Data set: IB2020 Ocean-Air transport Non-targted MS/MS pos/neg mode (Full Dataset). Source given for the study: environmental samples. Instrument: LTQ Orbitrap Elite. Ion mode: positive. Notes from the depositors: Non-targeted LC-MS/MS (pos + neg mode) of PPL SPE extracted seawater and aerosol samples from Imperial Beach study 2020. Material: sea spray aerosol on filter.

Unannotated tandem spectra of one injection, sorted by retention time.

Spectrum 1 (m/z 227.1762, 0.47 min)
(227.1746 999)  (100.1115 627)  (209.1640 411)  (199.0746 32)  (117.1381 25)  (199.1115 19)  (171.0809 15)

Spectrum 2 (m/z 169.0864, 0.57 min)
(169.0852 999)  (90.9764 317)  (109.0644 294)  (151.0743 225)  (141.0533 138)  (113.8728 118)  (54.0479 118)  (65.9420 115)  (59.0015 111)  (57.9129 111)

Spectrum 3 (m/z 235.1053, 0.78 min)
(235.1049 999)  (151.0385 527)  (111.0531 192)  (131.9738 100)  (113.9633 49)  (217.1582 47)  (217.1217 46)  (175.1108 45)  (175.0756 35)  (217.0848 30)  (189.1258 28)  (189.0900 26)  (179.1058 24)  (175.1472 22)  (119.0853 18)  (207.1000 18)  (193.1214 18)  (207.1369 17)  (211.9311 17)  (189.1622 17)  (161.0591 17)  (137.0590 17)  (147.1163 17)  (203.0697 15)  (165.0915 15)  (161.0954 14)  (163.1096 14)  (203.0337 14)  (133.1007 13)  (165.0541 13)  (135.0795 13)  (207.0649 13)  (159.0795 13)  (142.1760 11)

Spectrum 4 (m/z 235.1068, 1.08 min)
(235.1050 999)  (151.0383 448)  (111.0530 153)  (217.1208 35)  (217.1581 30)  (189.0895 25)  (217.0850 23)  (217.0130 23)  (189.1264 21)  (175.1463 19)  (175.1106 18)  (207.1009 17)  (189.1621 17)  (175.0743 17)  (147.1159 16)  (193.0845 16)  (177.0901 15)  (179.1052 15)  (147.0796 13)  (189.0530 13)  (133.1001 13)  (137.0587 13)  (109.0640 12)  (123.0800 11)  (161.0951 11)  (161.1319 10)  (182.8455 10)

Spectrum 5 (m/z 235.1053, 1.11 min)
(235.1063 999)  (151.0385 473)  (111.0531 143)  (217.1574 36)  (217.1209 34)  (217.0840 34)  (175.1463 26)  (175.1103 25)  (161.0949 24)  (189.0900 23)  (217.0118 23)  (179.1059 22)  (189.1261 21)  (175.0740 21)  (193.1210 19)  (189.0534 17)  (137.0587 16)  (131.9742 16)  (193.0839 14)  (207.1004 13)  (151.0745 13)  (159.1160 13)  (165.0897 13)  (161.1317 12)  (199.1461 12)  (95.0852 11)  (207.0639 11)  (179.0889 10)

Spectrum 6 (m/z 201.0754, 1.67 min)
(201.0733 999)  (155.0697 731)  (137.0593 244)  (183.0647 218)  (165.0539 214)  (141.0541 162)  (99.0436 89)  (173.0948 89)  (101.0227 77)  (173.0596 67)  (129.1024 48)  (177.0699 47)  (95.0490 46)  (97.0647 46)  (173.1295 46)  (173.0224 45)  (113.0594 45)  (145.1011 44)  (159.0805 42)  (109.0647 39)  (127.0749 37)  (183.1134 37)  (129.0337 36)  (123.0437 34)  (125.0592 32)  (93.0697 32)  (85.0283 32)  (128.0720 32)  (145.0645 31)  (81.0700 31)  (159.1155 29)  (131.0361 20)  (157.0642 20)  (87.9062 19)  (112.9441 19)  (139.0855 19)

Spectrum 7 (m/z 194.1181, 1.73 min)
(194.1166 999)  (176.1062 268)  (148.1115 27)  (149.0591 15)  (176.0696 12)  (162.0908 7)  (135.0428 7)  (166.0849 7)  (72.0813 6)  (148.0753 6)

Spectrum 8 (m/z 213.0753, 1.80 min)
(213.0727 999)  (167.0697 636)  (195.0643 388)  (153.0541 226)  (149.0590 148)  (125.0593 105)  (195.0983 102)  (139.0749 84)  (177.0538 74)  (111.0435 66)  (135.0436 63)  (185.0956 59)  (121.0642 59)  (185.0582 57)  (151.0747 52)  (135.0803 50)  (99.0436 49)  (127.0499 49)  (167.1050 48)  (153.0900 44)  (185.0798 44)  (116.9660 44)  (171.0789 43)  (177.0897 42)  (195.1134 41)  (111.0799 41)  (155.0694 41)  (163.0744 39)  (157.1006 38)  (157.0637 37)  (97.0642 37)  (127.1225 37)  (95.0487 37)  (171.0651 35)  (95.0850 29)  (125.0955 29)

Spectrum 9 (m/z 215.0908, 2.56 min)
(215.0885 999)  (155.0697 779)  (169.0854 462)  (151.0748 435)  (179.0697 349)  (197.0802 305)  (137.0591 257)  (109.0643 142)  (165.0542 131)  (187.0741 123)  (99.0435 108)  (157.0487 98)  (111.0437 97)  (115.0383 86)  (187.0379 84)  (187.1102 69)  (159.0797 66)  (183.0646 65)  (81.0699 63)  (173.0958 61)  (97.0644 58)  (139.0743 55)  (197.0960 54)  (123.0797 52)  (113.0594 51)  (111.0799 50)  (141.0540 49)  (95.0487 46)  (127.0749 45)  (173.0594 44)  (133.0645 42)  (125.0595 38)  (107.0852 38)  (129.0544 37)  (145.0647 36)  (197.1323 36)

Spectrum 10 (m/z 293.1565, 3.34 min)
(293.1568 999)  (171.1202 868)  (275.1465 53)  (172.1236 43)  (105.0330 35)  (153.1098 20)

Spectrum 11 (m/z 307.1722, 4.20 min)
(185.1359 999)  (307.1725 809)  (186.1393 76)

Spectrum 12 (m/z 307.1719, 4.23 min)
(185.1357 999)  (307.1727 808)  (186.1391 64)

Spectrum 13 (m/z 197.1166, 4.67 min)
(197.1185 999)  (155.1061 376)  (179.1060 365)  (137.0955 233)  (151.1112 114)  (139.0747 97)  (161.0956 90)  (133.1007 85)  (109.1006 67)  (135.1162 66)  (137.0592 63)  (179.0698 62)  (151.0748 56)  (95.0849 50)  (125.0954 42)  (107.0849 42)  (119.0849 40)  (123.0799 39)  (165.0903 35)  (165.0541 32)  (109.0642 30)  (187.0533 27)  (155.0697 27)  (71.0114 25)  (169.1013 24)  (151.0384 24)  (97.0644 23)  (169.1212 22)  (125.0591 22)  (185.0374 19)  (113.0592 19)  (111.0800 17)  (191.0489 16)  (179.0852 16)  (123.0437 16)  (95.0485 15)

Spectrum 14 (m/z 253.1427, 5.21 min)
(253.1405 999)  (235.1318 841)  (217.1214 382)  (207.1371 339)  (193.1215 196)  (189.1267 189)  (193.0848 183)  (235.0972 126)  (175.1110 121)  (207.1010 111)  (193.0123 94)  (165.0903 87)  (179.1059 80)  (195.1009 78)  (151.0749 77)  (235.1683 75)  (179.0692 71)  (139.0746 66)  (147.1163 64)  (137.0956 63)  (99.0433 61)  (119.0851 59)  (171.1161 59)  (125.0590 57)  (161.0956 56)  (135.0800 54)  (123.0800 53)  (221.0796 53)  (225.0923 50)  (149.0954 49)  (221.1155 48)  (113.0594 47)  (109.0642 47)  (199.1111 47)  (137.0585 46)  (147.0799 45)

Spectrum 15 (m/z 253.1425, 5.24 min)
(253.1403 999)  (235.1317 713)  (207.1370 378)  (217.1217 293)  (193.0849 249)  (193.1216 231)  (189.1267 194)  (181.0491 158)  (207.1008 157)  (235.0966 156)  (235.1653 148)  (175.1112 141)  (179.1058 100)  (147.1163 92)  (221.0803 91)  (165.0907 86)  (99.0436 85)  (151.0747 85)  (193.0127 76)  (195.1013 76)  (137.0956 75)  (175.0744 66)  (139.0750 65)  (133.1007 64)  (161.0957 64)  (149.0956 63)  (119.0851 62)  (189.0908 61)  (109.0645 61)  (177.0903 61)  (135.0797 61)  (123.0800 60)  (179.0701 59)  (125.0594 52)  (113.0593 52)  (153.0900 52)

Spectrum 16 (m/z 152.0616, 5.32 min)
(152.0618 999)  (150.0465 12)  (145.0647 11)  (103.0538 6)

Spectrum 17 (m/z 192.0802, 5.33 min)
(192.0798 999)  (169.0641 327)  (160.0753 21)  (174.0993 13)

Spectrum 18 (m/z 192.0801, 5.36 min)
(192.0780 999)  (169.0644 251)  (164.0797 35)

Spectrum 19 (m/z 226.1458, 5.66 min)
(226.1450 999)  (211.1223 376)  (183.0906 11)

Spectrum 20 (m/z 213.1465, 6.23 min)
(213.1451 999)  (181.0853 14)  (185.0952 14)  (153.0907 10)  (195.1373 10)  (171.0799 9)  (195.1024 8)  (157.1009 7)  (177.0907 7)  (135.0798 6)  (171.1159 6)  (139.0751 6)

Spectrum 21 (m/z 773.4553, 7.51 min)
(773.4566 999)  (713.4330 291)  (755.4423 191)  (695.4244 129)  (531.3366 65)  (513.3270 62)  (677.4101 61)  (405.2720 55)  (686.1707 39)  (387.2612 38)

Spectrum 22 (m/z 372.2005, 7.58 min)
(336.1472 999)  (195.0624 733)  (189.2014 475)  (118.9121 434)  (152.8513 413)  (141.0553 411)  (237.1086 410)  (80.9846 395)  (256.1358 395)  (249.2689 391)  (221.2495 383)

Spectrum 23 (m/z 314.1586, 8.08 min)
(282.1883 999)  (180.1135 270)  (219.1372 244)

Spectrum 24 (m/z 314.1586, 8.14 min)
(158.1893 999)  (180.1136 530)  (254.1601 522)  (212.1496 471)  (296.1664 446)  (219.1368 420)

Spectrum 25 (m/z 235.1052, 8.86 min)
(235.1055 999)  (151.0386 564)  (111.0532 223)  (152.0419 26)

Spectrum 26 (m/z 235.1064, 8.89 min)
(235.1054 999)  (151.0385 468)  (111.0532 177)  (152.0418 13)

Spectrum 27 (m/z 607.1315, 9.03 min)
(607.1313 999)  (531.3201 38)  (291.1551 36)  (184.0732 35)  (105.0689 32)  (349.1958 29)  (265.1045 28)  (173.1314 28)  (321.1655 27)  (309.1304 26)  (361.2342 24)  (261.1464 23)  (251.1244 23)  (391.2473 23)  (109.1007 21)  (279.1175 21)  (250.8055 20)  (589.3273 20)  (79.9468 20)  (140.1007 20)  (335.1840 20)  (307.2784 20)  (489.3145 20)  (283.3351 19)  (186.1374 19)  (277.1413 19)  (92.0689 19)  (547.2859 19)  (449.6679 18)  (353.3114 18)  (113.9246 18)  (283.1516 18)  (149.0961 18)  (114.9813 18)  (108.0450 17)  (189.1649 17)

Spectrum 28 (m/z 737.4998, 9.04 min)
(737.4993 999)

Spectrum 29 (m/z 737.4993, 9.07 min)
(737.4992 999)

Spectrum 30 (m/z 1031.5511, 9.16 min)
(1031.5482 999)  (1013.5394 585)  (789.4240 137)  (995.5056 116)  (82.0038 75)  (836.8772 52)  (574.5049 51)  (680.4108 51)  (433.8279 50)  (305.1378 50)  (940.7463 49)  (424.8544 49)  (318.8604 48)  (535.1965 47)  (933.3112 46)  (85.9771 46)  (174.1920 45)  (597.2807 44)  (96.8955 42)  (427.3647 42)  (206.1206 41)  (73.0415 41)

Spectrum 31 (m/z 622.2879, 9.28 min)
(524.3108 999)  (622.2838 256)  (506.3000 159)  (604.2769 75)  (156.1011 47)  (488.2862 45)  (525.3135 43)  (432.2634 37)  (586.2643 27)  (530.2402 23)  (450.2722 22)

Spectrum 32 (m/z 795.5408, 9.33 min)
(795.5399 999)

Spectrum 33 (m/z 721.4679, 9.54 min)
(184.0721 999)  (221.1143 988)  (109.1004 980)  (123.0409 954)  (149.0943 943)  (163.1108 744)  (321.1645 694)  (279.1591 689)  (245.1485 673)  (181.0851 662)  (165.0900 616)  (501.3512 615)  (533.8769 603)  (100.8829 603)  (359.1812 584)  (216.8197 583)  (88.9299 583)  (361.9873 574)  (541.4448 568)  (436.9436 557)  (88.0559 538)

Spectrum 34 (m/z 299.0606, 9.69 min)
(281.1886 999)  (271.2045 633)  (253.1956 571)  (239.1430 569)

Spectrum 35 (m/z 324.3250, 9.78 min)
(324.3248 999)  (324.0920 135)

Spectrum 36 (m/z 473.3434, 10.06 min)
(473.3398 999)  (455.2713 6)

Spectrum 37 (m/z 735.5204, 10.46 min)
(735.5195 999)  (735.6822 28)

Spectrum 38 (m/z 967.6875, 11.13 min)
(967.6855 999)  (499.8612 11)  (598.0714 10)  (682.8652 9)  (182.8416 9)  (216.8329 9)  (125.8777 9)  (137.9326 9)  (166.0968 9)  (170.1809 9)  (143.1649 9)  (66.8917 9)  (227.8472 9)  (54.0200 8)

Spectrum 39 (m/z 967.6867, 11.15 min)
(967.6848 999)  (190.0997 9)  (120.9726 9)  (64.9299 9)  (504.6716 9)  (224.7673 8)  (538.2161 8)

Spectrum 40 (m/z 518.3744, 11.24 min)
(518.3691 999)  (361.1901 167)  (417.2548 154)  (473.3162 46)  (253.2758 38)  (290.0678 32)  (257.8222 31)  (279.8589 31)  (253.2500 30)  (127.9194 30)  (180.0702 29)  (475.0051 29)  (200.1325 28)  (67.0094 28)  (381.1894 28)  (92.9748 28)  (68.8877 27)  (148.1003 26)  (258.9240 26)  (50.0502 25)  (52.0313 24)  (53.9558 24)  (50.8945 23)  (51.9692 22)
